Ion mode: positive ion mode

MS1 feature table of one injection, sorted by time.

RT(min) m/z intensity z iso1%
7.33 182.985 1.5e1 - -
7.33 102.132 4.1e0 - -
7.33 108.025 3.0e0 - -
7.34 241.895 1.8e1 - -
7.34 143.959 1.2e1 - -
7.35 258.895 1.1e1 - -
7.36 101.016 3.0e0 - -
7.37 100.025 4.1e0 - -
7.37 529.161 4.1e0 - -
7.37 169.979 1.7e1 - -
7.38 223.979 4.1e0 - -
7.39 101.073 6.1e0 - -
7.39 190.941 3.0e0 - -
7.40 159.965 1.6e1 - -
7.40 149.022 3.0e0 - -
7.40 108.961 3.0e0 - -
7.41 110.523 5.1e0 - -
7.41 275.886 5.1e0 - -
7.42 100.014 9.1e0 - -
7.42 153.986 7.5e0 - -
7.42 143.968 7.4e0 - -
7.42 236.936 7.1e0 - -
7.42 158.006 1.9e1 - -
7.42 139.993 1.6e1 - -
7.42 145.931 1.5e1 - -
7.42 111.519 1.3e1 - -
7.43 144.982 5.1e0 - -
7.44 149.959 8.1e0 - -
7.45 143.964 1.2e1 - -
7.45 130.007 1.0e1 - -
7.46 156.971 1.6e1 - -
7.46 130.015 9.3e0 - -
7.46 147.967 7.7e0 - -
7.46 195.902 2.0e0 - -
7.47 236.943 9.1e0 - -
7.47 144.993 6.1e0 - -
7.48 111.981 2.0e1 - -
7.48 159.968 1.6e1 - -
7.48 269.179 6.1e0 - -
7.48 139.986 1.8e1 - -
